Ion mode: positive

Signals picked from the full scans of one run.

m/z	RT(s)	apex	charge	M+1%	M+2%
575.782	251	4.6e4	-	-	-
575.639	251	4.5e4	-	-	-
661.402	251	3.9e4	-	-	-
569.493	251	3.5e4	-	-	-
563.775	251	3.1e4	-	-	-
569.635	251	3.1e4	-	-	-
659.916	251	3.1e4	-	-	-
788.092	251	2.9e4	-	-	-
575.494	251	2.7e4	-	-	-
666.917	251	2.6e4	3	105	-
569.777	251	2.4e4	-	-	-
568.081	251	2.3e4	-	-	-
668.408	251	2.2e4	3	167	-
981.841	251	2.2e4	-	-	-
981.588	251	2.2e4	2	69	-
570.059	251	2.2e4	-	-	-
576.480	251	2.2e4	-	-	-
664.245	251	2.1e4	-	-	-
566.206	251	2.0e4	-	-	-
664.089	251	2.0e4	-	-	-
576.628	251	1.9e4	-	-	-
579.630	251	1.9e4	-	-	-
574.232	251	1.9e4	-	-	-
657.083	251	1.8e4	-	-	-
666.749	251	1.7e4	-	-	-
788.290	251	1.7e4	-	-	-
797.489	251	1.7e4	-	-	-
654.562	251	1.6e4	-	-	-
576.206	251	1.6e4	-	-	-
798.880	251	1.5e4	-	-	-
578.479	251	1.4e4	-	-	-
578.630	251	1.4e4	-	-	-
667.748	252	5.2e4	3	66	-
574.934	252	5.0e4	-	-	-
667.912	252	4.9e4	3	63	-
575.078	252	4.5e4	-	-	-
581.937	252	4.0e4	-	-	-
675.081	252	3.9e4	3	67	-
667.088	252	3.9e4	2	79	-
581.360	252	3.6e4	-	-	-
578.783	252	3.2e4	-	-	-
581.784	252	3.1e4	-	-	-
574.788	252	3.1e4	-	-	-
582.635	252	3.0e4	-	-	-
675.913	252	3.0e4	-	-	-
797.887	252	2.8e4	-	-	-
674.254	252	2.8e4	3	90	-
581.502	252	2.7e4	-	-	-
586.944	252	2.7e4	-	-	-
796.698	252	2.6e4	-	-	-
581.643	252	2.5e4	-	-	-
796.895	252	2.4e4	-	-	-
580.800	252	2.4e4	-	-	-
661.727	252	2.3e4	-	-	-
582.212	252	2.2e4	-	-	-
991.358	252	1.9e4	2	72	-
991.610	252	1.9e4	-	-	-
815.306	252	1.9e4	-	-	-
674.092	252	1.9e4	3	143	-
574.083	252	1.8e4	-	-	-
578.085	252	1.7e4	-	-	-
805.902	252	1.7e4	-	-	-
992.849	252	1.7e4	-	-	-
669.731	252	1.4e4	-	-	-
583.481	252	1.3e4	-	-	-
675.250	252	4.5e4	2	59	-
587.654	252	4.2e4	-	-	-
582.069	252	3.4e4	-	-	-
587.796	252	3.3e4	-	-	-
581.219	252	3.1e4	-	-	-
581.086	252	2.7e4	-	-	-
588.503	252	2.6e4	-	-	-
683.247	252	2.6e4	3	64	-
586.800	252	2.4e4	-	-	-
587.091	252	2.4e4	-	-	-
681.764	252	2.3e4	3	71	-
683.416	252	2.2e4	-	-	-
588.791	252	2.2e4	-	-	-
806.492	252	2.2e4	-	-	-
675.594	252	2.2e4	-	-	-
582.492	252	2.1e4	-	-	-
589.068	252	2.0e4	-	-	-
814.505	252	2.0e4	-	-	-
580.510	252	2.0e4	-	-	-
590.796	252	1.9e4	-	-	-
584.939	252	1.8e4	-	-	-
588.940	252	1.8e4	-	-	-
580.940	252	1.6e4	-	-	-
823.311	252	1.5e4	-	-	-
676.735	252	1.5e4	-	-	-
585.937	252	1.4e4	-	-	-
993.098	252	1.4e4	-	-	-
576.067	252	1.4e4	-	-	-
807.471	252	1.3e4	-	-	-
681.931	252	1.3e4	-	-	-
683.752	252	1.2e4	-	-	-
824.503	252	1.2e4	-	-	-
598.342	252	1.2e4	-	-	-
592.947	252	1.2e4	-	-	-
593.946	252	4.2e4	-	-	-
593.797	252	4.1e4	-	-	-
587.511	252	3.5e4	-	-	-
682.420	252	3.2e4	3	87	-
600.938	252	3.2e4	-	-	-
600.797	252	3.1e4	-	-	-
594.645	252	3.1e4	-	-	-
594.096	252	2.9e4	-	-	-
594.795	252	2.9e4	-	-	-
689.924	252	2.7e4	3	64	-
689.757	252	2.6e4	3	71	-
681.597	252	2.5e4	2	66	-
682.257	252	2.3e4	3	155	-
689.102	252	2.3e4	2	80	-
593.657	252	2.3e4	-	-	-
588.077	252	2.2e4	-	-	-
690.752	252	2.0e4	-	-	-
599.666	252	1.9e4	-	-	-
595.211	252	1.9e4	-	-	-
824.101	252	1.7e4	-	-	-
815.499	252	1.6e4	-	-	-
696.435	252	1.6e4	2	70	-
595.362	252	1.6e4	-	-	-
582.352	252	1.6e4	-	-	-
688.935	252	1.5e4	-	-	-
601.495	252	1.5e4	-	-	-
823.107	252	1.3e4	-	-	-
599.945	253	2.6e4	-	-	-
593.095	253	2.5e4	-	-	-
697.261	253	2.4e4	2	54	-
697.100	253	2.1e4	3	81	-
593.244	253	1.9e4	-	-	-
607.366	253	1.9e4	-	-	-
603.800	253	1.8e4	-	-	-
704.433	253	1.8e4	3	79	-
613.372	253	1.7e4	-	-	-
601.079	253	1.7e4	-	-	-
696.270	253	1.7e4	3	92	-
697.926	253	1.7e4	-	-	-
606.801	253	1.6e4	-	-	-
605.954	253	1.6e4	-	-	-
595.074	253	1.6e4	-	-	-
601.649	253	1.5e4	-	-	-
597.789	253	1.5e4	-	-	-
833.106	253	1.4e4	-	-	-
697.610	253	1.3e4	-	-	-
613.807	253	1.2e4	-	-	-
597.096	253	1.2e4	-	-	-
604.081	253	1.2e4	-	-	-
604.495	253	9.5e3	-	-	-
698.754	253	8.9e3	-	-	-
607.497	253	8.8e3	-	-	-
606.519	253	2.3e4	-	-	-
606.377	253	2.2e4	-	-	-
605.813	253	2.1e4	-	-	-
612.663	253	2.0e4	-	-	-
612.956	253	1.9e4	-	-	-
607.085	253	1.9e4	-	-	-
600.376	253	1.8e4	-	-	-
704.602	253	1.8e4	1	54	-
613.523	253	1.7e4	-	-	-
612.105	253	1.5e4	-	-	-
705.260	253	1.5e4	-	-	-
703.778	253	1.4e4	3	76	-
703.610	253	1.4e4	2	77	-
605.667	253	1.3e4	-	-	-
606.104	253	1.3e4	-	-	-
612.253	253	1.3e4	-	-	-
607.647	253	1.2e4	-	-	-
609.647	253	1.2e4	-	-	-
705.429	253	1.1e4	-	-	-
609.801	253	1.1e4	-	-	-
471.181	253	9.5e3	-	-	-
711.281	253	8.9e3	3	108	-
272.933	253	8.4e3	-	-	-
608.496	253	8.0e3	-	-	-
608.648	253	7.7e3	-	-	-
612.814	253	2.4e4	-	-	-
618.958	253	1.7e4	-	-	-
619.811	253	1.6e4	-	-	-
619.109	253	1.5e4	-	-	-
711.774	253	1.5e4	3	83	-
619.663	253	1.4e4	-	-	-
606.234	253	1.1e4	-	-	-
719.273	253	1.1e4	1	58	-
610.223	253	1.1e4	-	-	-
618.259	253	1.0e4	-	-	-
615.954	253	8.9e3	-	-	-
719.114	253	8.7e3	-	-	-
619.522	253	7.8e3	-	-	-
859.523	253	7.6e3	-	-	-
239.969	253	7.4e3	-	-	-
719.438	253	7.2e3	-	-	-
720.108	253	6.0e3	-	-	-
626.238	253	5.7e3	-	-	-
625.244	254	1.1e4	-	-	-
625.387	254	1.1e4	-	-	-
618.814	254	1.1e4	-	-	-
631.823	254	9.1e3	-	-	-
625.814	254	8.9e3	-	-	-
625.963	254	8.6e3	-	-	-
631.675	254	8.4e3	-	-	-
625.112	254	7.3e3	-	-	-
618.531	254	6.9e3	-	-	-
726.776	254	6.6e3	2	97	-
718.448	254	6.6e3	-	-	-
727.439	254	6.3e3	-	-	-
626.660	254	6.0e3	-	-	-
237.002	254	5.8e3	-	-	-
631.120	254	5.5e3	-	-	-
733.954	254	5.3e3	-	-	-
452.314	254	9.9e3	-	-	-
630.972	254	8.5e3	-	-	-
632.388	254	7.3e3	-	-	-
631.966	254	6.8e3	-	-	-
632.239	254	6.6e3	-	-	-
637.971	254	7.7e3	-	-	-
239.966	254	7.2e3	-	-	-
382.153	254	1.2e4	1	20	-
272.936	255	7.0e3	-	-	-
480.145	256	6.2e3	-	-	-
236.999	256	5.8e3	-	-	-
481.141	256	3.7e4	1	17	7
219.174	256	5.1e3	-	-	-
465.139	256	7.0e3	-	-	-
470.136	257	2.9e4	1	26	82
88.022	257	1.4e4	-	-	-
434.159	257	1.1e4	-	-	-
401.181	257	1.1e4	-	-	-
467.136	257	6.0e3	-	-	-
479.141	257	3.4e4	-	-	-
202.217	257	1.0e4	-	-	-
439.162	257	7.3e3	1	20	-
423.235	258	1.3e4	-	-	-
290.074	259	8.7e3	-	-	-
369.196	259	5.2e4	1	15	-
277.216	259	1.4e4	1	21	-
295.227	259	1.4e4	1	20	-
194.107	259	1.4e4	2	20	-
176.097	259	9.1e3	-	-	-
370.195	259	7.4e3	-	-	-
387.205	259	7.0e3	-	-	-
261.110	259	4.7e4	-	-	-
185.103	259	1.6e4	2	19	-
262.110	259	5.3e3	-	-	-
239.966	260	6.1e3	-	-	-
393.224	260	5.3e3	-	-	-
221.163	261	3.4e4	1	10	-
262.236	261	1.2e4	1	13	-
504.260	263	6.7e3	-	-	-
412.287	263	1.9e4	1	30	19
430.295	263	1.4e4	1	26	-
252.636	263	1.1e4	-	-	-
139.018	263	6.1e3	-	-	-
272.933	264	7.5e3	-	-	-
425.250	265	1.2e4	1	19	-
239.969	265	6.9e3	-	-	-
231.907	265	6.1e3	-	-	-
279.092	265	7.9e3	-	-	-
216.101	265	5.7e3	-	-	-
160.986	265	7.7e3	-	-	-
272.936	265	7.5e3	-	-	-
239.966	267	7.4e3	-	-	-
298.044	271	3.8e4	-	-	-
215.923	271	3.3e4	-	-	-
198.941	271	1.7e4	-	-	-
318.879	271	9.2e3	-	-	-
393.218	271	8.1e3	-	-	-
280.098	271	6.5e3	-	-	-
273.955	271	5.6e3	-	-	-
255.945	272	1.2e4	-	-	-
215.092	272	5.5e3	-	-	-
206.066	272	5.8e3	-	-	-
353.231	272	7.3e3	-	-	-
272.933	273	8.0e3	-	-	-
557.220	274	9.0e3	1	22	-
143.996	275	2.9e4	-	-	-
255.942	275	1.0e4	-	-	-
377.227	276	1.5e4	1	23	-
393.194	276	1.3e4	1	20	-
301.216	276	8.3e3	1	21	-
319.225	276	6.3e3	1	21	-
128.019	277	9.2e3	-	-	-
367.136	278	7.0e3	-	-	-
250.177	279	1.5e4	1	14	-
218.151	279	5.5e3	-	-	-
231.907	280	6.2e3	-	-	-
279.092	280	1.1e4	-	-	-
255.942	280	1.0e4	-	-	-
271.188	282	1.6e4	-	-	-
128.950	283	1.3e4	-	-	-
344.209	283	1.2e4	1	27	-
225.195	283	3.6e4	-	-	-
259.120	284	6.5e3	-	-	-
292.150	284	1.8e4	1	17	-
377.226	284	6.4e3	1	24	-
393.195	285	5.4e3	-	-	-
156.041	285	9.5e3	2	17	-
165.046	285	6.4e3	2	18	-
236.999	285	5.7e3	-	-	-
237.002	286	5.8e3	-	-	-
279.092	287	8.5e3	-	-	-
272.936	287	7.7e3	-	-	-
130.966	288	2.7e4	-	-	-
318.297	288	5.9e3	-	-	-
353.156	290	6.3e3	-	-	-
355.263	290	1.1e4	1	23	-
265.103	291	1.2e4	1	14	-
97.992	291	4.2e4	-	-	-
309.131	292	5.6e4	1	13	-
475.239	292	6.5e3	-	-	-
158.027	293	2.6e4	-	-	-
274.442	294	2.3e4	-	-	-
299.183	294	3.3e4	1	14	-
414.299	294	4.0e4	1	23	5
488.266	294	5.3e3	-	-	-
407.240	295	1.5e4	1	22	-
230.246	295	4.6e4	1	13	-
408.394	296	9.6e3	1	25	-
272.936	297	7.6e3	-	-	-
184.002	297	1.2e4	-	-	-
255.942	297	1.1e4	-	-	-
358.228	298	5.2e4	1	27	2
288.291	299	8.0e3	1	22	-
385.305	299	5.9e3	-	-	-
142.976	299	3.5e4	-	-	-
123.040	300	1.2e4	-	-	-
232.927	300	6.7e3	-	-	-
298.046	301	3.6e4	-	-	-
198.939	301	1.4e4	-	-	-
188.919	301	1.1e4	-	-	-
231.907	301	9.8e3	-	-	-
151.035	301	7.6e3	1	13	-
280.098	301	6.9e3	-	-	-
167.012	301	1.7e4	-	-	-
158.960	301	1.0e4	-	-	-
272.933	301	8.3e3	-	-	-
272.257	301	9.0e3	-	-	-
239.966	301	8.0e3	-	-	-
254.246	302	6.0e3	-	-	-
110.008	303	1.5e4	-	-	-
201.239	304	1.9e4	1	7	-
279.092	305	8.0e3	-	-	-
288.291	305	3.3e4	1	17	-
218.151	306	6.7e3	-	-	-
126.994	306	5.7e3	-	-	-
301.216	306	5.5e3	-	-	-
535.205	306	5.1e4	1	22	107
526.197	306	1.1e4	1	26	79
116.052	306	7.5e3	-	-	-
495.227	307	8.9e3	1	19	-
433.279	307	6.0e3	-	-	-
318.105	308	1.4e4	1	15	47
255.248	308	9.5e3	-	-	-
214.519	309	5.4e3	-	-	-
348.989	310	7.6e3	-	-	-
350.985	310	7.4e3	-	-	-
388.304	311	5.8e3	-	-	-
256.299	312	7.3e3	-	-	-
410.410	312	1.1e4	1	23	-
375.213	312	1.7e4	1	20	-
407.240	312	2.6e4	1	17	-
228.267	313	5.4e3	-	-	-
230.246	313	2.9e4	1	15	-
255.942	313	1.1e4	-	-	-
255.945	314	1.1e4	-	-	-
112.978	315	1.1e4	-	-	-
126.989	315	5.1e3	-	-	-
359.218	316	5.4e3	-	-	-
238.216	316	5.7e3	1	20	-
839.865	317	5.5e3	-	-	-
839.459	317	7.8e3	-	-	-
839.661	317	7.0e3	-	-	-
839.259	317	5.9e3	1	27	-
255.942	318	1.0e4	-	-	-
407.238	318	1.3e4	-	-	-
174.127	319	5.3e4	1	12	-
298.274	319	2.2e4	1	19	-
320.253	319	1.0e4	1	18	-
391.245	319	1.0e4	1	22	-
387.321	320	5.0e4	1	19	3
324.236	320	1.5e4	1	20	-
279.092	320	8.1e3	1	23	-
168.029	321	5.3e3	-	-	-
239.966	322	7.7e3	-	-	-
414.324	323	5.3e3	-	-	-
82.014	323	5.9e3	-	-	-
255.942	324	1.1e4	-	-	-
437.192	325	2.4e4	1	21	-
453.169	325	6.9e3	-	-	-
415.210	325	7.7e3	1	26	-
438.194	325	5.4e3	-	-	-
370.294	325	6.9e3	1	24	-
269.264	326	6.5e3	-	-	-
268.264	326	4.0e4	1	15	-
429.369	326	2.4e4	1	22	3
346.197	327	1.9e4	1	18	-
238.112	327	2.1e4	2	26	-
159.077	327	5.9e3	-	-	-
307.129	327	5.2e3	-	-	-
459.465	327	2.6e4	-	-	-
